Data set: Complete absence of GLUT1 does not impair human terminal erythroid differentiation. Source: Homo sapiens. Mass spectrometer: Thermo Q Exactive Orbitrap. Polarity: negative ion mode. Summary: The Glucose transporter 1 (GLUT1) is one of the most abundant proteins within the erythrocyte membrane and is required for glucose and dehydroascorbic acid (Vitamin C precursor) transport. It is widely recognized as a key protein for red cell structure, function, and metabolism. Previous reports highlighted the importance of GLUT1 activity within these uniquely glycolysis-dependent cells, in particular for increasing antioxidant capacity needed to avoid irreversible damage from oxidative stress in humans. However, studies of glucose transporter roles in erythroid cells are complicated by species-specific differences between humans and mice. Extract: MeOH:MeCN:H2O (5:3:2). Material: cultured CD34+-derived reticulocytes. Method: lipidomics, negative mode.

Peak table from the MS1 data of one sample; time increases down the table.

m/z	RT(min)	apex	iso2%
208.9498	3.31	1.3e5	-
365.1636	3.31	1.2e5	-
467.4102	3.31	1.1e5	-
235.9784	3.31	1.1e5	-
165.0182	3.31	9.6e4	-
245.1027	3.31	9.2e4	-
283.1662	3.31	8.5e4	-
267.0658	3.31	8.4e4	-
312.0055	3.31	7.5e4	-
425.1849	3.31	6.4e4	-
176.9592	3.31	6.4e4	-
1206.7544	3.31	6.2e4	-
339.2903	3.31	5.3e4	-
327.2540	3.31	4.5e4	-
255.1964	3.34	9.8e4	-
475.3824	3.34	8.6e4	-
536.4070	3.34	8.1e4	-
288.9952	3.34	7.7e4	-
173.0447	3.34	7.1e4	-
461.3486	3.34	6.8e4	-
311.2227	3.34	6.6e4	-
299.1499	3.34	5.7e4	-
228.1601	3.34	5.3e4	-
1027.1620	3.34	5.3e4	-
215.0091	3.34	5.1e4	-
948.5924	3.36	1.7e5	-
409.4049	3.36	1.5e5	-
548.4248	3.36	1.5e5	-
303.2328	3.36	1.2e5	-
166.0392	3.36	1.2e5	-
167.0366	3.36	9.6e4	-
199.0969	3.36	6.1e4	-
329.1607	3.36	6.1e4	-
1025.1632	3.36	5.6e4	-
357.1918	3.36	4.6e4	-
881.6071	3.38	1.0e5	-
170.1177	3.38	9.1e4	-
215.0921	3.38	8.6e4	-
743.1397	3.38	8.6e4	-
621.5819	3.38	8.5e4	-
257.1393	3.38	5.9e4	-
934.6158	3.40	1.7e5	-
230.1394	3.40	1.5e5	-
814.5956	3.40	1.5e5	-
423.4206	3.40	8.9e4	-
481.4260	3.40	8.3e4	-
605.4463	3.40	7.0e4	-
243.1235	3.40	5.6e4	-
167.0815	3.40	5.3e4	-
209.1289	3.40	4.7e4	-
299.2592	3.40	4.6e4	-
365.2183	3.42	1.4e5	-
618.4848	3.42	1.2e5	-
967.1947	3.42	8.1e4	-
298.0468	3.42	6.9e4	-
1026.1638	3.42	5.7e4	-
271.1190	3.42	5.3e4	-
307.1940	3.42	5.1e4	-
184.0973	3.42	5.0e4	-
229.1441	3.42	4.9e4	-
831.5438	3.44	1.0e5	-
306.2003	3.44	9.9e4	-
965.1959	3.44	7.3e4	-
185.0813	3.44	6.1e4	-
157.0972	3.44	4.8e4	-
369.3009	3.44	4.2e4	-
519.3905	3.46	1.5e5	-
866.6290	3.46	1.4e5	-
817.6160	3.46	9.0e4	-
910.6137	3.46	7.1e4	-
595.3734	3.46	4.6e4	-
912.6317	3.48	1.7e5	-
451.4518	3.48	1.3e5	-
899.6147	3.48	9.3e4	-
954.5876	3.48	9.1e4	-
1032.5947	3.48	8.2e4	-
939.6048	3.48	6.5e4	-
904.5789	3.48	6.2e4	-
633.6193	3.49	1.7e5	-
772.5858	3.49	1.5e5	-
740.5592	3.49	1.2e5	-
756.5870	3.49	8.2e4	-
606.4488	3.49	4.1e4	-
766.5754	3.51	1.6e5	-
877.6297	3.51	1.5e5	-
868.6451	3.51	9.8e4	-
465.4677	3.51	8.4e4	-
760.5709	3.51	5.9e4	-
733.5510	3.51	5.3e4	-
925.6669	3.51	3.4e4	-
938.6456	3.51	1.2e5	-
951.6811	3.51	5.1e4	-
795.6392	3.51	5.0e4	-
783.6096	3.51	4.8e4	-
674.1843	3.51	4.4e4	-
827.5603	3.51	3.3e4	-
895.6924	3.53	1.1e5	-
409.4053	3.53	5.9e4	-
627.5325	3.53	5.6e4	-
898.6527	3.54	1.8e5	-
885.6350	3.54	1.6e5	-
837.5403	3.54	8.5e4	-
675.5203	3.54	6.6e4	-
901.6331	3.54	4.4e4	-
182.0816	3.54	3.5e4	-
809.6033	3.54	8.0e4	-
863.5548	3.54	5.9e4	-
705.6780	3.54	5.3e4	-
836.5453	3.54	5.1e4	-
854.5913	3.54	3.7e4	-
908.6761	3.55	9.2e4	-
650.5738	3.55	8.3e4	-
767.5796	3.55	7.7e4	-
653.5490	3.55	7.4e4	-
676.5893	3.55	5.0e4	-
189.9790	3.55	2.7e4	-
848.6530	3.57	6.9e4	-
795.5519	3.57	5.6e4	-
679.5653	3.57	4.7e4	-
236.9918	3.57	3.8e4	-
895.5078	3.57	3.0e4	-
317.9768	3.57	2.9e4	-
814.5557	3.57	2.3e4	-
705.5774	3.58	1.1e5	-
143.9904	3.58	2.9e4	-
220.9956	3.58	2.3e4	-
188.1286	3.58	2.3e4	-
675.6669	3.58	8.4e4	-
493.4996	3.58	6.0e4	-
887.6491	3.58	4.8e4	-
897.7084	3.58	4.4e4	-
211.9191	3.58	2.4e4	-
282.2521	3.58	2.2e4	-
884.6753	3.59	1.6e5	-
423.4213	3.59	8.8e4	-
627.5211	3.59	4.1e4	-
223.1449	3.59	2.2e4	-
178.0979	3.59	2.2e4	-
826.5597	3.59	2.1e4	-
790.5644	3.60	2.9e4	-
240.9248	3.60	2.5e4	-
219.8752	3.60	1.8e4	-
238.9481	3.60	4.1e4	-
765.6254	3.60	2.5e4	-
152.0708	3.61	2.3e4	-
190.9854	3.61	2.3e4	-
275.1506	3.61	1.7e4	-
843.5513	3.62	1.7e5	-
507.5150	3.62	4.4e4	-
202.9869	3.62	2.2e4	-
127.0501	3.62	2.1e4	-
209.1292	3.62	2.1e4	-
707.5959	3.62	1.1e5	-
816.5331	3.62	9.3e4	-
681.5801	3.62	7.1e4	-
747.7244	3.62	4.7e4	-
678.6048	3.62	4.6e4	-
231.9434	3.62	2.1e4	-
704.6216	3.63	1.2e5	-
680.5767	3.63	5.5e4	-
271.9408	3.63	4.1e4	-
249.8922	3.63	2.4e4	-
792.5299	3.64	6.6e4	-
789.5265	3.64	2.4e4	-
878.6779	3.65	4.5e4	-
877.6729	3.65	3.8e4	-
819.5515	3.65	1.4e5	-
225.1132	3.65	1.7e4	-
655.5528	3.66	7.9e4	-
717.7140	3.66	6.9e4	-
171.8845	3.66	2.4e4	-
297.2800	3.66	2.0e4	-
719.3451	3.66	1.6e4	-
869.5672	3.67	3.2e4	-
197.0927	3.67	2.1e4	-
159.0654	3.67	2.0e4	-
131.0703	3.67	1.9e4	-
226.9943	3.67	1.8e4	-
151.0867	3.67	1.7e4	-
451.4524	3.67	6.5e4	-
680.4786	3.67	3.2e4	-
535.5464	3.68	5.5e4	-
802.5578	3.68	2.5e4	-
421.1873	3.68	2.1e4	-
615.1706	3.68	1.9e4	-
556.4462	3.68	1.8e4	-
549.5622	3.69	5.6e4	-
789.7717	3.69	3.6e4	-
653.4599	3.69	2.2e4	-
158.0814	3.69	1.9e4	-
818.5442	3.69	4.4e4	-
245.9031	3.69	2.0e4	-
794.5481	3.70	1.0e5	-
1173.7616	3.70	6.8e4	-
797.5521	3.70	2.1e4	-
455.1661	3.70	2.1e4	-
283.2287	3.70	2.0e4	-
875.1468	3.70	1.9e4	-
376.1853	3.70	1.8e4	-
759.7608	3.71	6.5e4	-
465.4679	3.71	2.6e4	-
782.5450	3.71	2.5e4	-
283.1556	3.71	2.2e4	-
325.3115	3.71	1.7e4	-
683.5840	3.72	7.6e4	-
691.5203	3.72	2.8e4	-
417.3228	3.72	2.4e4	-
282.2520	3.72	1.7e4	-
153.0660	3.73	2.3e4	-
188.1286	3.73	2.0e4	-
197.8516	3.73	1.8e4	-
161.9127	3.74	7.9e4	-
577.5936	3.74	5.3e4	-
503.2016	3.74	1.9e4	-
231.1237	3.74	1.6e4	-
479.4837	3.75	3.5e4	-
831.8186	3.75	2.9e4	-
805.6174	3.75	2.2e4	-
198.1131	3.75	1.7e4	-
702.5444	3.76	2.5e4	-
455.2033	3.76	1.7e4	-
591.6092	3.76	4.6e4	-
704.5701	3.77	1.2e5	-
703.5987	3.77	9.5e4	-
801.8081	3.77	5.3e4	-
343.1771	3.77	2.4e4	-
493.4999	3.77	2.2e4	-
371.2077	3.77	1.9e4	-
269.1398	3.77	1.8e4	-
277.1447	3.77	1.7e4	-
641.5731	3.78	1.2e5	-
228.1240	3.78	2.0e4	-
371.0663	3.78	1.7e4	-
154.0500	3.78	1.7e4	-
141.0659	3.78	2.0e4	-
678.5536	3.79	6.7e4	-
327.2546	3.79	2.2e4	-
454.1726	3.79	1.9e4	-
743.1407	3.79	2.1e4	-
687.5792	3.79	1.9e4	-
194.8530	3.79	1.6e4	-
642.5760	3.80	6.1e4	-
507.5150	3.80	2.1e4	-
873.8659	3.80	1.9e4	-
197.1541	3.80	1.5e4	-
706.5733	3.81	2.1e4	-
239.9458	3.81	1.5e4	-
679.5484	3.82	6.3e4	-
619.6407	3.82	4.4e4	-
212.1289	3.82	1.8e4	-
188.1286	3.82	1.7e4	-
677.5507	3.82	1.3e5	-
844.8585	3.82	2.4e4	-
127.0501	3.82	2.2e4	-
704.5989	3.83	2.5e4	-
172.0972	3.83	2.2e4	-
343.1773	3.83	2.0e4	-
376.1855	3.83	1.9e4	-
633.6565	3.84	4.0e4	-
271.1555	3.84	1.5e4	-
761.5593	3.84	4.9e4	-
843.8552	3.84	4.2e4	-
195.1386	3.84	1.7e4	-
490.2536	3.84	1.7e4	-
145.8645	3.85	3.2e4	-
266.1518	3.85	1.9e4	-
209.1292	3.85	1.7e4	-
333.1560	3.85	1.5e4	-
258.9009	3.85	1.4e4	-
167.0706	3.86	1.7e4	-
661.6879	3.88	3.1e4	-
885.9022	3.88	3.0e4	-
150.0551	3.88	1.4e4	-
151.0503	3.88	2.0e4	-
371.0663	3.88	1.9e4	-
165.0661	3.88	1.6e4	-
385.1875	3.88	1.6e4	-
387.1671	3.88	1.5e4	-
220.9958	3.88	1.5e4	-
383.3172	3.88	1.5e4	-
691.5662	3.89	2.7e4	-
173.0924	3.89	2.2e4	-
355.1768	3.89	2.0e4	-
197.1542	3.89	1.7e4	-
240.9249	3.89	1.7e4	-
171.1131	3.89	1.6e4	-
369.1925	3.89	1.6e4	-
675.7030	3.90	3.2e4	-
429.1248	3.90	1.6e4	-
421.1875	3.91	2.2e4	-
311.1505	3.91	1.5e4	-
159.0766	3.91	1.4e4	-
703.7349	3.92	3.2e4	-
126.0549	3.92	2.0e4	-
362.0451	3.92	2.0e4	-
145.0860	3.92	1.9e4	-
183.0041	3.92	1.7e4	-
291.1605	3.92	1.5e4	-
183.0364	3.93	1.2e5	-
927.9495	3.93	2.4e4	-
231.1349	3.93	1.8e4	-
157.0610	3.93	1.8e4	-
774.6374	3.93	2.2e4	-
150.8886	3.93	2.0e4	-
285.1711	3.93	1.8e4	-
308.0070	3.93	1.4e4	-
848.6678	3.94	2.4e4	-
283.2286	3.94	1.8e4	-
615.1706	3.94	1.8e4	-
231.1236	3.95	2.0e4	-
398.1161	3.95	1.9e4	-
875.1461	3.95	1.8e4	-
761.3919	3.95	1.7e4	-
311.1691	3.95	1.5e5	-
717.7498	3.95	2.9e4	-
403.0006	3.95	2.2e4	-
158.0814	3.95	2.1e4	-
225.1494	3.95	1.7e4	-
695.3004	3.95	1.7e4	-
195.1134	3.95	1.6e4	-
534.1350	3.95	1.5e4	-
277.0671	3.96	1.3e5	-
304.0862	3.96	4.4e4	-
371.0970	3.96	3.8e4	-
860.7112	3.96	1.9e4	-
186.1130	3.96	1.9e4	-
385.1876	3.96	1.7e4	-
423.3847	3.96	1.6e4	-
785.6713	3.97	8.4e4	-
485.0037	3.97	1.7e4	-
183.1384	3.97	1.7e4	-
226.1447	3.97	1.7e4	-
279.0642	3.97	4.7e4	-
325.3115	3.97	1.5e4	-
373.0939	3.98	2.7e4	-
467.1238	3.98	2.2e4	-
237.0915	3.99	3.0e4	-
401.1824	3.99	1.9e4	-
459.2245	3.99	1.8e4	-
567.0067	3.99	1.7e4	-
787.6745	3.99	2.3e4	-
745.7822	4.00	2.4e4	-
265.1483	4.01	1.1e5	-
213.9635	4.01	1.7e4	-
227.9729	4.01	1.6e4	-
162.9390	4.02	3.4e4	-
362.2865	4.02	1.8e4	-
310.0038	4.02	1.7e4	-
258.9008	4.02	1.7e4	-
860.7111	4.02	1.6e4	-
161.0994	4.03	1.6e4	-
271.9412	4.03	1.5e4	-
773.6347	4.04	3.4e4	-
343.1918	4.04	2.8e4	-
759.7966	4.04	2.1e4	-
859.7082	4.05	2.3e4	-
250.0480	4.05	1.3e5	-
465.1267	4.05	2.3e4	-
170.0815	4.05	2.0e4	-
255.1604	4.05	2.0e4	-
333.1560	4.05	1.8e4	-
227.9897	4.05	1.6e4	-
495.2155	4.05	1.5e4	-
425.1855	4.06	3.5e4	-
1159.1705	4.06	2.5e4	-
534.3548	4.06	2.1e4	-
254.0422	4.06	1.9e4	-
421.1873	4.06	1.9e4	-
341.1614	4.06	1.8e4	-
197.0927	4.06	1.6e4	-
175.9617	4.06	1.4e4	-
194.8529	4.07	1.8e4	-
787.8295	4.07	1.6e4	-
423.3849	4.07	1.5e4	-
339.2003	4.07	8.5e4	-
153.8677	4.07	8.0e4	-
145.8644	4.07	3.6e4	-
157.0497	4.07	3.2e4	-
145.0860	4.07	1.8e4	-
269.1509	4.07	1.7e4	-
228.1240	4.07	1.7e4	-
142.0193	4.07	1.5e4	-
245.9837	4.07	1.5e4	-
269.1762	4.08	2.0e4	-
220.1466	4.08	1.8e4	-
270.2157	4.08	1.7e4	-
150.0009	4.08	1.4e4	-
151.0867	4.08	1.6e4	-
425.3644	4.09	2.0e4	-
227.1076	4.10	4.9e4	-
258.9008	4.10	1.9e4	-
299.0445	4.10	1.7e4	-
519.2971	4.10	4.3e4	-
297.1347	4.10	1.8e4	-
371.0661	4.10	1.8e4	-
369.1925	4.10	1.3e4	-
876.1462	4.11	1.6e4	-
362.0450	4.11	1.5e4	-
239.9456	4.11	1.4e4	-
413.0859	4.12	1.7e4	-
